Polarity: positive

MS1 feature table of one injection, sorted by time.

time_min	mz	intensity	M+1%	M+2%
8.15	846.529	4.3e3	-	-
8.15	337.104	4.1e3	-	-
8.15	797.623	3.6e3	-	-
8.15	813.558	3.4e3	-	-
8.15	744.594	2.9e3	-	-
8.15	719.462	2.5e3	40	-
8.15	824.553	1.1e4	-	-
8.15	791.540	7.8e3	-	-
8.15	764.547	5.1e3	-	-
8.15	775.544	3.7e3	-	-
8.15	747.489	3.3e3	-	-
8.15	553.312	3.1e3	-	-
8.15	706.586	2.7e3	-	-
8.15	803.522	2.7e3	-	-
8.15	840.523	2.7e3	-	-
8.15	258.130	2.5e3	-	-
8.16	359.240	5.6e3	-	-
8.16	283.261	3.6e3	-	-
8.16	560.418	2.8e3	-	-
8.16	509.284	2.6e3	-	-
8.17	494.317	1.0e4	-	-
8.17	349.183	3.5e3	26	-
8.17	597.341	2.7e3	-	-
8.18	166.100	3.7e3	-	-
8.18	218.148	2.7e3	-	-
8.18	523.361	5.3e3	25	-
8.18	158.153	3.1e3	-	-
8.18	292.113	2.7e3	-	-
8.19	681.575	6.3e3	45	-
8.20	230.141	2.6e3	-	-
8.21	651.565	6.6e3	38	12
8.21	734.571	6.0e3	-	-
8.21	421.233	3.1e3	-	-
8.22	236.073	5.1e3	-	-
8.22	516.383	2.8e3	-	-
8.22	677.585	2.5e3	45	-
8.23	451.317	1.1e4	23	-
8.23	217.104	5.9e3	-	-
8.24	280.098	3.2e3	-	-
8.24	719.630	1.2e4	43	13
8.24	383.204	9.2e3	-	-
8.24	196.312	4.3e3	-	-
8.24	399.250	3.2e3	-	-
8.25	516.391	3.1e3	-	-
8.27	750.539	3.4e3	-	-
8.28	229.142	6.7e3	-	-
8.28	747.605	3.3e3	-	-
8.28	548.375	3.2e3	-	-
8.28	494.565	7.0e3	37	-
8.28	354.284	6.5e3	24	-
8.29	419.351	3.6e3	37	-
8.29	336.324	1.0e4	19	-
8.29	835.669	3.8e3	-	-
8.29	790.562	2.8e3	-	-
8.30	425.215	5.5e3	-	-
8.30	463.379	4.9e3	27	-
8.30	734.566	6.8e3	-	-
8.30	568.429	2.7e3	44	-
8.31	236.073	4.9e3	-	-
8.31	560.419	2.9e3	-	-
8.32	428.335	6.7e3	29	11
8.32	280.095	4.1e3	-	-
8.32	384.310	2.5e3	-	-
8.33	217.104	6.8e3	-	-
8.33	516.383	4.2e3	-	-
8.33	230.144	2.6e3	-	-
8.34	445.336	3.8e3	-	-
8.34	568.567	2.7e3	44	-
8.34	217.107	7.0e3	-	-
8.35	610.578	3.7e3	39	-
8.35	560.414	3.2e3	-	-
8.35	190.107	2.6e3	-	-
8.37	341.304	5.3e3	22	-
8.37	312.090	4.2e3	20	24
8.39	633.152	3.6e3	56	40
8.40	468.354	2.7e3	36	-
8.40	429.367	3.1e3	-	-
8.40	446.374	2.9e3	40	-
8.41	724.535	3.8e3	-	-
8.41	406.265	5.1e3	-	-
8.41	218.151	2.6e3	-	-
8.43	217.104	7.9e3	-	-
8.43	280.095	3.5e3	-	-
8.43	299.140	3.4e3	-	-
8.43	419.352	2.9e3	30	-
8.43	820.612	4.1e3	39	-
8.44	724.524	2.9e3	-	-
8.45	781.546	8.3e3	-	-
8.45	776.587	7.2e3	28	-
8.45	164.118	2.6e3	-	-
8.45	768.571	2.5e3	-	-
8.46	247.167	4.8e3	-	-
8.46	686.435	3.4e3	27	-
8.47	733.562	8.7e3	-	-
8.47	236.073	4.5e3	-	-
8.47	607.386	3.0e3	-	-
8.47	721.641	2.8e3	52	-
8.47	357.137	7.6e3	-	-
8.47	737.515	5.3e3	42	-
8.47	149.081	5.1e3	-	-
8.47	148.087	5.0e3	-	-
8.47	721.648	2.8e3	51	-
8.47	218.148	2.5e3	-	-
8.48	229.142	8.1e3	-	-
8.48	567.377	5.3e3	24	-
8.48	693.489	9.3e3	-	-
8.50	522.596	1.0e4	38	-
8.50	229.139	8.0e3	-	-
8.50	593.397	2.7e3	-	-
8.50	649.464	1.7e4	34	8
8.51	284.296	1.6e4	-	-
8.51	312.327	8.3e3	-	-
8.51	393.213	7.0e3	-	-
8.51	132.053	3.9e3	-	-
8.51	382.318	3.6e3	-	-
8.51	167.991	3.4e3	-	-
8.51	133.064	3.1e3	-	-
8.51	685.435	8.7e3	43	-
8.51	261.130	7.1e3	-	-
8.51	359.241	6.3e3	-	-
8.51	867.537	4.4e3	-	-
8.51	798.547	3.3e3	-	-
8.51	515.358	2.8e3	-	-
8.52	628.513	4.6e3	38	-
8.52	715.153	2.9e3	57	-
8.52	607.389	2.9e3	48	-
8.52	540.460	7.7e3	30	7
8.52	512.429	7.1e3	32	-
8.52	584.487	7.0e3	33	-
8.52	427.303	6.7e3	-	-
8.52	280.095	3.3e3	-	-
8.52	691.510	2.8e3	58	-
8.53	473.361	1.1e4	26	-
8.53	236.070	5.2e3	-	-
8.53	383.279	4.2e3	-	-
8.53	471.333	4.1e3	-	-
8.53	271.151	2.8e3	-	-
8.53	820.525	2.7e3	44	-
8.53	889.527	3.4e3	54	-
8.54	271.154	2.9e3	-	-
8.54	166.102	5.6e3	-	-
8.54	136.021	4.5e3	-	-
8.54	218.151	2.7e3	-	-
8.56	638.606	3.0e3	44	-
8.56	165.112	3.7e3	-	-
8.56	230.141	2.9e3	-	-
8.57	538.338	4.0e3	22	-
8.59	429.241	7.1e3	30	13
8.60	149.022	1.2e4	-	-
8.60	121.027	4.0e3	-	-
8.60	167.032	3.3e3	-	-
8.61	229.142	6.9e3	-	-
8.61	280.095	3.1e3	-	-
8.64	248.055	4.1e3	15	-
8.64	236.073	4.7e3	-	-
8.65	220.026	5.5e3	-	-
8.66	158.154	2.5e3	-	-
8.66	504.363	5.0e3	30	-
8.66	481.284	3.6e3	27	-
8.66	807.563	2.8e3	-	-
8.67	459.301	9.5e3	-	-
8.67	504.357	4.6e3	-	-
8.67	403.241	4.1e3	29	-
8.69	280.095	2.7e3	-	-
8.71	217.107	7.3e3	-	-
8.71	708.492	3.0e3	-	-
8.72	220.023	5.6e3	-	-
8.73	280.098	2.9e3	-	-
8.74	550.627	6.8e3	42	9
8.74	280.095	2.5e3	-	-
8.76	321.314	1.1e4	22	-
8.77	766.571	4.5e3	-	-
8.77	383.203	2.8e3	-	-
8.81	463.374	2.9e3	32	-
8.82	280.095	2.5e3	-	-
8.84	312.324	1.3e4	20	3
8.86	166.106	6.2e3	-	-
8.87	441.298	7.5e3	25	-
8.87	419.314	4.7e3	27	-
8.88	217.107	7.0e3	-	-
8.88	217.104	7.3e3	-	-
8.91	560.498	5.5e3	40	-
8.91	785.590	3.9e3	-	-
8.91	236.073	3.3e3	-	-
8.91	520.508	1.0e4	34	-
8.96	236.070	3.3e3	15	-
9.00	280.098	6.8e3	-	-
9.00	141.000	6.4e3	-	-
9.00	167.993	5.2e3	-	-
9.00	205.106	4.5e3	-	-
9.00	132.056	4.1e3	-	-
9.00	318.929	3.7e3	-	-
9.01	236.073	3.5e3	-	-
9.01	754.536	3.1e3	46	-
9.01	807.569	2.7e3	-	-
9.02	229.139	7.5e3	-	-
9.02	785.587	5.2e3	-	-
9.02	733.555	3.3e3	-	-
9.02	787.610	3.1e3	-	-
9.06	781.554	7.3e3	-	-
9.06	236.070	3.2e3	16	-
9.07	787.602	3.5e3	-	-
9.07	166.104	5.3e3	-	-
9.12	780.550	1.6e4	-	-
9.12	229.142	5.7e3	-	-
9.12	270.275	2.9e3	-	-
9.15	754.530	2.6e3	-	-
9.16	188.957	2.7e3	-	-
9.17	229.139	6.0e3	-	-
9.18	217.104	6.4e3	-	-
9.18	190.958	2.5e3	-	-
9.20	149.931	1.4e4	-	-
9.21	147.931	1.5e4	-	-
9.24	229.142	6.0e3	-	-
9.25	217.104	6.9e3	-	-
9.25	165.111	2.7e3	-	-
9.26	405.256	7.7e3	-	-
9.28	270.275	2.7e3	-	-
9.35	229.139	6.6e3	-	-
9.41	166.106	5.9e3	-	-
9.42	236.073	3.7e3	-	-
9.44	338.346	2.4e3	-	-
9.50	284.297	1.5e4	-	-
9.50	393.214	6.6e3	-	-
9.50	167.995	5.7e3	-	-
9.50	316.935	4.9e3	-	-
9.52	229.139	7.6e3	-	-
9.52	236.073	3.7e3	-	-
9.52	664.458	2.7e3	36	-
9.53	166.105	5.8e3	-	-
9.56	553.387	1.3e4	29	9
9.56	531.406	5.8e3	-	-
9.59	236.070	3.7e3	-	-
9.60	166.104	6.1e3	-	-
9.60	248.059	3.3e3	-	-
9.72	236.073	4.0e3	-	-
9.75	429.371	9.2e3	32	6
9.76	430.373	2.5e3	20	-
9.76	361.233	4.6e3	-	-
9.83	406.263	2.8e3	-	-
9.84	236.070	4.3e3	-	-
9.87	245.099	2.7e3	-	-
9.88	416.364	3.6e3	29	-
9.89	229.142	7.2e3	-	-
9.91	220.026	4.9e3	-	-
9.95	229.139	7.6e3	-	-
10.00	332.331	1.0e4	-	-
10.00	312.329	8.5e3	-	-
10.00	141.002	7.5e3	-	-
10.00	316.931	5.5e3	-	-
10.00	270.049	3.3e3	-	-
10.00	225.199	2.8e3	-	-
10.00	382.315	2.7e3	-	-
10.00	122.096	2.7e3	-	-
10.01	359.238	5.3e3	-	-
10.01	811.602	3.6e3	-	-
10.01	247.167	2.9e3	-	-
10.02	783.569	4.9e3	-	-
10.03	230.141	2.6e3	-	-
10.03	280.095	2.5e3	-	-
10.04	577.413	2.5e3	24	-
10.04	236.073	5.0e3	-	-
10.04	218.151	3.0e3	-	-
10.04	641.513	2.8e3	37	-
10.05	725.556	3.0e3	42	-
10.05	230.138	2.5e3	-	-
10.06	349.180	2.8e3	-	-
10.07	220.023	6.1e3	14	-
10.08	359.243	4.4e3	-	-
10.08	229.142	8.4e3	-	-
10.09	664.463	2.7e3	-	-
10.10	359.240	4.6e3	-	-
10.10	218.148	2.5e3	-	-
10.11	166.107	6.0e3	-	-
10.14	247.167	3.0e3	-	-
10.15	558.483	4.6e3	-	-
10.16	518.494	3.3e3	35	-
10.16	230.141	2.7e3	-	-
10.21	236.070	4.6e3	-	-
10.21	429.581	5.4e3	-	-
10.22	445.364	1.2e4	28	-
10.22	218.151	3.0e3	-	-
10.25	217.104	1.1e4	-	-
10.26	229.139	8.6e3	-	-
10.26	230.141	2.5e3	-	-
10.29	226.952	6.3e3	-	-
10.29	236.070	4.4e3	-	-
10.34	236.073	4.8e3	14	-
10.43	229.139	8.0e3	-	-
10.44	217.104	1.1e4	-	-
10.49	137.107	4.1e3	-	-
10.49	167.153	3.5e3	-	-
10.49	152.118	3.3e3	-	-
10.50	123.091	1.2e4	-	-
10.50	164.117	3.8e3	-	-
10.50	312.328	8.4e3	-	-
10.50	393.212	7.4e3	-	-
10.50	310.314	7.0e3	-	-
10.50	280.099	7.0e3	-	-
10.50	141.000	6.3e3	-	-
10.50	167.994	5.1e3	-	-
10.50	316.930	4.7e3	-	-
10.50	318.930	3.7e3	-	-
10.50	382.314	3.6e3	-	-
10.50	370.356	3.3e3	-	-
10.51	138.102	9.9e3	-	-
10.51	194.153	9.4e3	-	-
10.51	150.102	8.9e3	-	-
10.51	274.273	4.4e3	21	-
10.51	190.107	3.0e3	-	-
10.51	109.075	6.4e3	-	-
10.51	149.081	5.4e3	-	-
10.53	97.075	8.8e3	-	-
10.55	139.096	2.5e3	-	-
10.56	185.114	8.1e3	-	-
10.57	301.075	5.2e3	27	-
10.57	218.148	4.9e3	-	-
10.57	337.104	2.6e3	-	-
10.58	236.070	9.5e3	-	-
10.58	316.930	4.0e3	-	-
10.58	437.190	3.9e3	-	-
10.58	245.099	3.2e3	-	-
10.58	361.233	1.7e4	-	-
10.58	359.240	1.4e4	16	-
10.58	121.966	1.4e4	-	-
10.58	229.139	1.1e4	-	-
10.58	149.931	8.7e3	-	-
10.58	326.875	7.0e3	-	-
10.58	123.963	6.8e3	-	-
10.58	100.112	5.9e3	-	-
10.58	254.138	5.7e3	-	-
10.58	191.128	4.7e3	-	-
10.58	204.123	4.5e3	-	-
10.58	338.340	3.4e3	-	-
10.58	441.297	3.4e3	-	-
10.58	425.214	3.1e3	26	-
10.58	428.335	3.1e3	-	-
10.58	175.097	2.9e3	-	-
10.58	605.442	2.7e3	29	-
10.59	576.409	1.2e4	-	-
10.59	148.087	1.1e4	-	-
10.59	532.384	9.6e3	-	-
10.59	713.444	7.8e3	31	-
10.59	189.113	7.2e3	-	-
10.59	177.112	4.5e3	-	-
10.59	588.531	2.9e3	-	-
10.59	176.118	2.5e3	-	-
10.59	110.071	7.4e3	-	-
10.59	213.112	4.3e3	-	-
10.60	309.088	1.4e4	-	-
10.60	856.573	1.0e4	-	-
10.60	721.472	9.0e3	-	-
10.60	802.519	8.7e3	-	-
10.60	311.087	5.5e3	-	-
10.60	786.886	1.6e4	-	-
10.60	764.547	1.5e4	-	-
10.60	764.055	1.4e4	-	-
10.60	257.939	1.2e4	-	-
10.60	845.538	1.1e4	-	-
10.60	492.812	1.1e4	-	-
10.60	328.898	1.1e4	-	-
10.60	740.530	1.0e4	-	-
10.60	776.060	9.7e3	-	-
10.60	723.049	9.2e3	-	-
10.60	762.472	8.9e3	-	-
10.60	894.544	8.1e3	-	-
10.60	792.070	8.1e3	-	-
10.60	216.950	6.7e3	-	-
10.60	346.260	5.2e3	-	-
10.60	544.338	5.0e3	-	-
10.60	843.529	4.7e3	-	-
10.61	364.257	1.7e4	-	-
10.61	410.762	1.7e4	52	-
10.61	383.786	1.6e4	63	-
10.61	392.279	1.5e4	-	-
10.61	700.528	1.4e4	-	-
10.61	753.543	1.3e4	-	-
10.61	463.739	1.2e4	-	-
10.61	404.785	1.2e4	-	-
10.61	490.813	1.1e4	-	-
10.61	750.047	1.1e4	-	-
10.61	701.550	1.1e4	-	-
10.61	609.524	1.1e4	-	-
10.61	736.586	1.1e4	-	-
10.61	583.505	1.1e4	41	-
10.61	716.516	1.0e4	-	-
10.61	477.757	1.0e4	-	-
10.61	385.278	1.0e4	-	-
10.61	336.220	1.0e4	-	-
10.61	828.539	1.0e4	-	-
10.61	403.756	9.6e3	-	-
10.61	331.844	9.0e3	-	-
10.61	339.219	8.8e3	-	-
10.61	497.197	8.3e3	-	-
10.61	405.786	8.2e3	-	-
10.61	360.848	8.1e3	-	-
10.61	423.770	7.9e3	-	-
10.61	484.284	7.8e3	-	-
10.61	800.627	7.6e3	-	-
10.61	775.036	7.6e3	-	-
